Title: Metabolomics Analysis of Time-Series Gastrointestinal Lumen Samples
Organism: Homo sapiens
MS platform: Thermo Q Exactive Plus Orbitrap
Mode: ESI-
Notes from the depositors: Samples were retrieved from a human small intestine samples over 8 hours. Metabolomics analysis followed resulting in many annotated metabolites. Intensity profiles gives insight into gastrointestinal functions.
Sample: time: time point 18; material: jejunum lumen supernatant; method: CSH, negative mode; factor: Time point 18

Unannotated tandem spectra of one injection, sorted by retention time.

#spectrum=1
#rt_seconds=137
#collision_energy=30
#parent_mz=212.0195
# Product m/z  Abund
148.111  100
146.096  46
141.000  37
92.049  30
156.011  23
136.042  22
134.026  6
93.033  5
END

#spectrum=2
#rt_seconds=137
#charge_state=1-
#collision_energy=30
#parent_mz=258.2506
# Product m/z  Abund
258.251  100
258.187  1
END

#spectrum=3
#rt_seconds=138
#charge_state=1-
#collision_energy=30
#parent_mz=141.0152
# Product m/z  Abund
80.043  100
76.414  94
82.070  90
END

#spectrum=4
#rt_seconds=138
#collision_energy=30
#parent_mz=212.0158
# Product m/z  Abund
148.111  100
146.096  43
141.000  31
92.049  28
136.042  22
156.011  20
134.027  6
END

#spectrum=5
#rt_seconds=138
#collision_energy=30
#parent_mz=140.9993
# Product m/z  Abund
126.556  100
110.799  93
END

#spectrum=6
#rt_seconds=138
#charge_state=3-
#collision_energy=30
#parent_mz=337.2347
# Product m/z  Abund
255.232  100
337.235  31
254.906  15
318.887  3
274.880  1
201.203  1
194.938  1
276.940  1
END

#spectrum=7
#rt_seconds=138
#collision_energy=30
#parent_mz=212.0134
# Product m/z  Abund
148.112  100
146.096  51
141.000  32
92.049  31
136.042  25
156.011  23
134.026  5
END

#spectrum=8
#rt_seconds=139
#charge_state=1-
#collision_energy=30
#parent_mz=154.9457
# Product m/z  Abund
154.946  100
101.015  1
END

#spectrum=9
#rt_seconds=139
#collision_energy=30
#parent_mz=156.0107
# Product m/z  Abund
156.011  100
92.049  48
79.979  2
78.972  1
END

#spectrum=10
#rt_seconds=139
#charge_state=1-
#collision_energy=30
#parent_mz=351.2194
# Product m/z  Abund
255.232  100
END

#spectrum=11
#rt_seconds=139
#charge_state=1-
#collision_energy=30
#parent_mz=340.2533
# Product m/z  Abund
258.251  100
340.253  17
258.224  2
119.502  1
END

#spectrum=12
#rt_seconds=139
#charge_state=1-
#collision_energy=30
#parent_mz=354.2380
# Product m/z  Abund
258.251  100
256.235  56
255.232  21
199.989  2
148.835  1
256.263  1
END

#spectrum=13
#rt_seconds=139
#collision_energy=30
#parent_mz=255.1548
# Product m/z  Abund
255.232  100
255.166  1
255.281  1
255.294  1
255.154  1
END

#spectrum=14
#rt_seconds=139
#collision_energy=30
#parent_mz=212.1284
# Product m/z  Abund
148.111  100
146.096  49
92.049  32
141.000  31
136.042  27
156.011  23
END

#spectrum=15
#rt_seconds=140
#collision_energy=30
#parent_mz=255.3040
# Product m/z  Abund
196.896  100
END

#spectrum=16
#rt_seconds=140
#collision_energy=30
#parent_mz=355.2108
# Product m/z  Abund
255.232  100
98.970  91
259.253  16
257.239  9
256.236  7
258.251  5
255.262  3
78.964  3
203.042  2
255.207  2
END

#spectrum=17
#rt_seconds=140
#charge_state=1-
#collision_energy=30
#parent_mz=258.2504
# Product m/z  Abund
258.251  100
258.316  1
258.167  1
END

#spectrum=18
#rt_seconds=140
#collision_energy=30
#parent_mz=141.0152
# Product m/z  Abund
141.018  100
120.704  59
END

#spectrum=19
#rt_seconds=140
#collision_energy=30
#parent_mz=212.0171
# Product m/z  Abund
148.111  100
146.096  45
92.049  33
141.000  31
136.042  26
156.011  22
134.027  5
END

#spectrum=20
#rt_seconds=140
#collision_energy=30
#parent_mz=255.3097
# Product m/z  Abund
255.232  100
255.297  1
255.311  1
255.169  1
END

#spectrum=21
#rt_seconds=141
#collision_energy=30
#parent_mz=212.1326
# Product m/z  Abund
148.111  100
146.096  48
141.000  32
92.049  31
136.042  23
156.011  22
END

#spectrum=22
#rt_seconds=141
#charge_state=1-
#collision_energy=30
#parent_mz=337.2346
# Product m/z  Abund
255.232  100
337.235  19
254.906  1
255.168  1
END

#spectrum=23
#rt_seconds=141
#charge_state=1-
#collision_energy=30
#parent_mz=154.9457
# Product m/z  Abund
154.946  100
END

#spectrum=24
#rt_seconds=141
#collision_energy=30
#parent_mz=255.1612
# Product m/z  Abund
255.232  100
255.168  1
255.312  1
255.296  1
END

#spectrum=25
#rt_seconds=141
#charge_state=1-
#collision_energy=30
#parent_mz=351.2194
# Product m/z  Abund
255.232  100
197.573  1
END

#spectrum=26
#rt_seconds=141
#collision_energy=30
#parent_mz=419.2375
# Product m/z  Abund
255.232  100
337.235  56
141.015  26
358.888  5
337.279  3
304.216  3
137.071  2
END

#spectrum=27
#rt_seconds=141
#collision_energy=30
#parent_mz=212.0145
# Product m/z  Abund
148.112  100
146.096  50
141.000  32
92.049  31
136.042  26
156.011  20
134.026  6
END

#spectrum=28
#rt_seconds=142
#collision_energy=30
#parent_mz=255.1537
# Product m/z  Abund
255.232  100
255.168  1
255.314  1
END

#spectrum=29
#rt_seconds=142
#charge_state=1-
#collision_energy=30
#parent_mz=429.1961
# Product m/z  Abund
172.956  100
154.946  64
255.232  16
146.018  2
END

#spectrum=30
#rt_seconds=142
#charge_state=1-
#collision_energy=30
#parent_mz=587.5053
# Product m/z  Abund
255.232  100
199.988  5
261.906  2
134.852  1
END

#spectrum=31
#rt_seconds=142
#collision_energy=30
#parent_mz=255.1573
# Product m/z  Abund
255.232  100
255.166  1
255.316  1
END

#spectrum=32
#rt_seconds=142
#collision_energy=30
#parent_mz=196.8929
# Product m/z  Abund
154.946  100
122.103  54
END

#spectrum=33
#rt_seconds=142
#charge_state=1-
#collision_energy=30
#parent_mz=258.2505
# Product m/z  Abund
258.251  100
258.316  1
258.165  1
END

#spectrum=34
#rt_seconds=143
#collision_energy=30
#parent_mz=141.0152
# Product m/z  Abund
87.558  100
111.623  98
141.019  96
END

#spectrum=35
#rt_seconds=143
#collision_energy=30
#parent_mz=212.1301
# Product m/z  Abund
148.111  100
146.096  47
92.049  41
141.000  37
136.042  25
156.011  24
END

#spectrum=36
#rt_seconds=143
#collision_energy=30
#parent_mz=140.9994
# Product m/z  Abund
94.509  100
END

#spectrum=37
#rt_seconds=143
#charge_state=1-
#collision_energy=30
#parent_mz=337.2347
# Product m/z  Abund
255.232  100
337.235  20
254.906  11
194.938  2
END

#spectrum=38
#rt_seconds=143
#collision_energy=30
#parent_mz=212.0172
# Product m/z  Abund
148.111  100
146.096  48
92.049  33
141.000  29
136.042  27
156.011  22
134.026  5
END

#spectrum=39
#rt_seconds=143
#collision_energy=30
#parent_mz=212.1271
# Product m/z  Abund
148.111  100
146.096  47
141.000  37
92.049  29
156.011  22
136.042  22
134.026  6
END

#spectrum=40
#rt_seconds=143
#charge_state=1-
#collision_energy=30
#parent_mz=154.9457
# Product m/z  Abund
154.946  100
72.991  1
END

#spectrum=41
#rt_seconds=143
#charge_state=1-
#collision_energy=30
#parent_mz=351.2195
# Product m/z  Abund
255.232  100
316.126  2
124.099  2
327.109  1
END

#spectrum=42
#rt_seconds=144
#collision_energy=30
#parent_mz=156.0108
# Product m/z  Abund
156.011  100
92.049  43
78.972  2
79.979  2
100.000  1
132.847  1
END

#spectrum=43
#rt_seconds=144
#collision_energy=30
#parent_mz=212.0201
# Product m/z  Abund
148.111  100
146.096  51
141.000  31
92.049  29
136.042  25
156.011  23
134.026  5
END

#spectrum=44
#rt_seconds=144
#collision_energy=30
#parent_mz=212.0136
# Product m/z  Abund
148.112  100
146.096  46
141.000  36
92.049  34
136.042  24
156.011  24
134.027  5
END

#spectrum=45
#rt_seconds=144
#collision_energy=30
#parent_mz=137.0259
# Product m/z  Abund
94.979  100
76.968  16
75.262  8
109.607  7
END

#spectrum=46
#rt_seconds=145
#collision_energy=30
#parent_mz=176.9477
# Product m/z  Abund
156.941  100
176.948  19
94.979  17
158.937  11
174.952  1
END

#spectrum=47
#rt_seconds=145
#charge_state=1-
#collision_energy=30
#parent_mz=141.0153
# Product m/z  Abund
141.019  100
110.880  78
113.969  67
75.590  59
END

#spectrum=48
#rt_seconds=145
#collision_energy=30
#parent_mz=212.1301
# Product m/z  Abund
148.111  100
146.096  57
141.000  31
92.049  30
136.042  24
156.011  20
134.026  5
END

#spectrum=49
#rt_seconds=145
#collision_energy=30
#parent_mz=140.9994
# Product m/z  Abund
129.352  100
117.384  79
111.747  73
96.651  71
106.439  70
103.598  62
END

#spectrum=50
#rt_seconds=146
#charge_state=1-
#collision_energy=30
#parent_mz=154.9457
# Product m/z  Abund
154.946  100
72.991  1
END

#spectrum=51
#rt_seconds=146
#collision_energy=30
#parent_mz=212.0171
# Product m/z  Abund
148.111  100
146.096  44
141.000  33
92.049  32
136.042  25
156.011  20
134.027  5
END

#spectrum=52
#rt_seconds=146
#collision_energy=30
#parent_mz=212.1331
# Product m/z  Abund
148.111  100
146.096  51
141.000  34
92.049  30
136.042  24
156.011  21
134.026  7
END

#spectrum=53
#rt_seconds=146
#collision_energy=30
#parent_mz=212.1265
# Product m/z  Abund
148.111  100
146.096  51
141.000  37
92.049  33
136.042  26
156.011  25
134.026  6
END

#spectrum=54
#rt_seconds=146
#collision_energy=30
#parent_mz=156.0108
# Product m/z  Abund
156.011  100
92.049  49
78.972  2
79.980  1
101.013  1
90.923  1
END

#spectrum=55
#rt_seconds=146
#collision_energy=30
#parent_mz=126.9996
# Product m/z  Abund
113.093  100
101.049  75
END

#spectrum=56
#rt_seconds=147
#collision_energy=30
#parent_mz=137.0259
# Product m/z  Abund
94.979  100
76.968  9
116.147  6
72.558  6
107.421  6
END

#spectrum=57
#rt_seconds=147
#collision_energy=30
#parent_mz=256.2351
# Product m/z  Abund
256.235  100
184.042  7
155.945  3
74.059  2
END

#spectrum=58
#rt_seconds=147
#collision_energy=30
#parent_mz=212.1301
# Product m/z  Abund
148.111  100
146.096  50
141.000  39
92.049  37
136.042  27
156.011  24
134.027  6
END

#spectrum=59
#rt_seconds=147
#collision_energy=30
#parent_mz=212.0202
# Product m/z  Abund
148.112  100
146.096  50
92.049  34
141.000  32
136.042  25
156.011  23
134.027  5
END

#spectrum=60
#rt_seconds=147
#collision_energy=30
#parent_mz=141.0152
# Product m/z  Abund
92.340  100
END

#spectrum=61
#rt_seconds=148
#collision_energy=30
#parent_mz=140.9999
# Product m/z  Abund
72.152  100
END

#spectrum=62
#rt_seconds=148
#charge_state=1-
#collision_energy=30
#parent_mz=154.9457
# Product m/z  Abund
154.946  100
72.991  1
79.115  1
95.031  1
END

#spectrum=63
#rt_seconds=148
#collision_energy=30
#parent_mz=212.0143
# Product m/z  Abund
148.111  100
146.096  50
141.000  35
92.049  34
136.042  26
156.011  23
134.027  6
END

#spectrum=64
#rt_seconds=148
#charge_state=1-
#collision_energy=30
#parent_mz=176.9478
# Product m/z  Abund
156.941  100
176.948  17
94.979  16
158.938  8
174.953  1
168.973  1
76.969  1
END

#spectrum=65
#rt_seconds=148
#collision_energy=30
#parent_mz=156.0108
# Product m/z  Abund
156.011  100
92.049  47
78.972  2
79.979  2
138.920  1
END

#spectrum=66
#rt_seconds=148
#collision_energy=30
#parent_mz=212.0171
# Product m/z  Abund
148.111  100
146.096  51
141.000  37
92.049  32
136.042  26
156.011  23
END

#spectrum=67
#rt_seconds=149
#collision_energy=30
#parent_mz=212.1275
# Product m/z  Abund
148.111  100
146.096  49
141.000  35
92.049  30
136.042  25
156.011  23
134.027  5
END

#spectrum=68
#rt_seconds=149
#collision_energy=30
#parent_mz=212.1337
# Product m/z  Abund
148.111  100
146.096  48
92.049  34
141.000  33
136.042  24
156.011  23
212.137  7
134.026  6
END

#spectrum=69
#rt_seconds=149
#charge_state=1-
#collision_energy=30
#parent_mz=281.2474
# Product m/z  Abund
281.247  100
198.143  2
END

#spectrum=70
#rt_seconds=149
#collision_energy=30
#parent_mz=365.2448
# Product m/z  Abund
292.889  100
201.714  81
130.282  61
172.196  61
82.851  53
82.567  51
85.336  51
73.341  49
END

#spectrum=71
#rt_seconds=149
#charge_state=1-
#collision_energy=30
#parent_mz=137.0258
# Product m/z  Abund
94.979  100
76.968  12
END

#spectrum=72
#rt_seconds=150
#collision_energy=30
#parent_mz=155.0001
# Product m/z  Abund
72.991  100
END

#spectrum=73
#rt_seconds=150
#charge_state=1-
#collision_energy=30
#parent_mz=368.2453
# Product m/z  Abund
203.047  100
202.236  75
345.469  70
75.108  69
END

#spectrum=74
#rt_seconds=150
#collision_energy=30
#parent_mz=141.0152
# Product m/z  Abund
114.496  100
108.878  92
109.106  91
83.012  83
END

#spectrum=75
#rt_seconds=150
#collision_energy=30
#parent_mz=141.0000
# Product m/z  Abund
82.447  100
END

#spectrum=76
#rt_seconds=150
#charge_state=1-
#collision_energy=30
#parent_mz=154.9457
# Product m/z  Abund
154.946  100
72.991  1
END

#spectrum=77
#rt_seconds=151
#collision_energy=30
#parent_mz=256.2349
# Product m/z  Abund
256.235  100
184.042  6
173.956  3
155.945  3
154.944  2
END

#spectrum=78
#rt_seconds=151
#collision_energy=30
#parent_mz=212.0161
# Product m/z  Abund
148.111  100
146.096  43
92.049  34
141.000  30
136.042  25
156.011  21
212.013  8
134.026  5
END

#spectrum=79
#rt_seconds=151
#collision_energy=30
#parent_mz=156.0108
# Product m/z  Abund
156.011  100
92.049  45
79.980  2
78.972  1
138.149  1
END

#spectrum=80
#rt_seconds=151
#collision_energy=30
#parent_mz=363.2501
# Product m/z  Abund
281.247  100
363.250  17
END

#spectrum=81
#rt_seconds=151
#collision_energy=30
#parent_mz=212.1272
# Product m/z  Abund
148.112  100
146.096  53
141.000  37
92.049  33
136.042  22
156.011  22
134.027  5
END

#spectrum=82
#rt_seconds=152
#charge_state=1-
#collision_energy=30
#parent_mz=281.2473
# Product m/z  Abund
281.247  100
281.171  1
281.320  1
281.304  1
281.157  1
END

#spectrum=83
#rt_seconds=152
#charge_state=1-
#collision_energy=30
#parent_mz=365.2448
# Product m/z  Abund
283.256  100
281.249  71
314.174  18
262.819  17
END

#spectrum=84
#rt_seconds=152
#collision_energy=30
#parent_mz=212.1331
# Product m/z  Abund
148.111  100
146.096  45
141.000  34
92.049  30
136.042  21
156.010  21
134.027  6
END

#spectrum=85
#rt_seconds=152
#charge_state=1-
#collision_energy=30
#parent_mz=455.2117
# Product m/z  Abund
172.956  100
154.946  60
281.247  19
201.205  2
323.018  1
END

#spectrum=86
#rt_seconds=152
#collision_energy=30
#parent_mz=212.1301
# Product m/z  Abund
148.111  100
146.096  51
141.000  38
92.049  32
136.042  24
156.011  22
134.027  6
END

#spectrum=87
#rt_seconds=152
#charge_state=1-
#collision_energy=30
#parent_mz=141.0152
# Product m/z  Abund
117.177  100
74.074  96
83.174  93
117.482  93
129.596  88
END

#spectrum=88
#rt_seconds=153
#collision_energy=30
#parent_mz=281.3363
# Product m/z  Abund
70.310  100
END

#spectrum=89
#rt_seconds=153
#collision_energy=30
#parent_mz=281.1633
# Product m/z  Abund
70.310  100
END

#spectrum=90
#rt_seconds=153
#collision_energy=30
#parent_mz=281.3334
# Product m/z  Abund
281.247  100
281.171  1
281.304  1
281.320  1
281.156  1
END

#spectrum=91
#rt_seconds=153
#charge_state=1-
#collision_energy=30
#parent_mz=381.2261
# Product m/z  Abund
281.247  100
98.970  76
283.254  11
282.250  8
78.964  4
304.218  2
96.975  1
END

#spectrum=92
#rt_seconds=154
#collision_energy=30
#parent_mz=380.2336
# Product m/z  Abund
282.251  100
281.248  34
282.214  1
96.974  1
END

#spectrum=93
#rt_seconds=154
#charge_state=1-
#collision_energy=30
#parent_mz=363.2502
# Product m/z  Abund
281.247  100
363.250  18
END

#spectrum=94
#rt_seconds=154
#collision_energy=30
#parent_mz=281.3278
# Product m/z  Abund
281.247  100
281.174  1
281.341  1
281.323  1
END

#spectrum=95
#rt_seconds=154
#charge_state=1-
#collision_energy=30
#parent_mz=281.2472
# Product m/z  Abund
281.247  100
70.310  1
END

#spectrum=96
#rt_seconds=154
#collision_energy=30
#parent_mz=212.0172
# Product m/z  Abund
148.112  100
146.096  53
92.049  36
141.000  33
136.042  26
156.011  24
134.026  7
END

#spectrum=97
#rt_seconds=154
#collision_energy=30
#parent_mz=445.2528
# Product m/z  Abund
281.247  100
363.250  57
141.015  19
281.282  4
368.155  2
109.008  2
76.903  1
END

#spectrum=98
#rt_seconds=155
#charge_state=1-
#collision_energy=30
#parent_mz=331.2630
# Product m/z  Abund
331.265  100
313.256  8
287.272  1
76.968  1
END

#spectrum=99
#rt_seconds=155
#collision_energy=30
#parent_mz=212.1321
# Product m/z  Abund
148.111  100
146.096  47
92.049  33
141.000  31
136.042  25
156.011  20
134.026  7
END

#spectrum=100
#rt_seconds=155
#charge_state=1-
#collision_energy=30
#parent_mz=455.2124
# Product m/z  Abund
172.956  100
154.946  67
281.248  22
225.772  1
109.905  1
367.699  1
124.904  1
81.028  1
END

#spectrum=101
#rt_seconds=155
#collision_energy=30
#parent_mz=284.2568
# Product m/z  Abund
284.257  100
284.308  1
END

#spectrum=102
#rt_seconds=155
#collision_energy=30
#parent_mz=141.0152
# Product m/z  Abund
141.019  100
99.173  95
END

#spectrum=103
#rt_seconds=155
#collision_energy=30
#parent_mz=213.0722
# Product m/z  Abund
149.115  100
147.099  50
142.004  18
93.052  18
92.049  16
136.042  15
157.015  15
141.000  14
148.112  10
137.045  9
END

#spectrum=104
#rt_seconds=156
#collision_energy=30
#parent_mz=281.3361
# Product m/z  Abund
70.310  100
END

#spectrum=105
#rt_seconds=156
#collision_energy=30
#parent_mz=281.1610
# Product m/z  Abund
70.310  100
END

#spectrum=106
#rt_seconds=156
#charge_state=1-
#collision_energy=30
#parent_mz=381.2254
# Product m/z  Abund
281.247  100
98.970  67
283.254  14
217.002  10
282.253  4
78.964  3
201.197  3
289.308  3
144.161  2
74.971  2
END

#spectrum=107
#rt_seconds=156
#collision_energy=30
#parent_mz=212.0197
# Product m/z  Abund
148.111  100
146.096  54
141.000  34
92.049  33
136.042  26
156.011  26
END

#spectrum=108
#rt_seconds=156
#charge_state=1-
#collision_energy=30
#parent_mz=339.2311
# Product m/z  Abund
339.234  100
163.111  87
281.247  12
256.904  2
318.889  1
250.102  1
END

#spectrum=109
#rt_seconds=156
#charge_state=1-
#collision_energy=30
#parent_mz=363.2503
# Product m/z  Abund
281.247  100
363.250  18
70.310  1
199.426  1
END

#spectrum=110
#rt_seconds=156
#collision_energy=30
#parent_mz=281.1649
# Product m/z  Abund
70.310  100
END

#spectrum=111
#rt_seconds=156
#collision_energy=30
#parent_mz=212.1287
# Product m/z  Abund
148.111  100
146.096  47
141.000  35
92.049  31
136.042  24
156.011  21
134.026  5
END

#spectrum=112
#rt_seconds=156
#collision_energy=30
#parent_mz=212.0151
# Product m/z  Abund
148.111  100
146.096  49
141.000  33
92.049  28
136.042  26
156.011  17
212.014  7
134.026  6
END

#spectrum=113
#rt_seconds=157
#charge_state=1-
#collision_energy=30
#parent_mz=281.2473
# Product m/z  Abund
281.247  100
70.310  1
END

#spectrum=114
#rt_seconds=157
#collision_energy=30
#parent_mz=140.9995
# Product m/z  Abund
115.321  100
125.871  89
97.712  88
95.041  86
END

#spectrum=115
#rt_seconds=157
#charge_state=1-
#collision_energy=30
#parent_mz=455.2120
# Product m/z  Abund
172.956  100
154.945  54
281.248  20
163.917  4
77.107  4
END

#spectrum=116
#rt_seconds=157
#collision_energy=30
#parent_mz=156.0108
# Product m/z  Abund
156.011  100
92.049  42
79.979  2
78.972  2
139.031  1
108.113  1
106.084  1
END

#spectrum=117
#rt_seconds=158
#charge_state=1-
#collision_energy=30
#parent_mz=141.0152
# Product m/z  Abund
81.974  100
141.019  98
END

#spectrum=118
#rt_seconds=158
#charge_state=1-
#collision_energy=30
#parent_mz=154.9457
# Product m/z  Abund
154.946  100
72.991  1
END
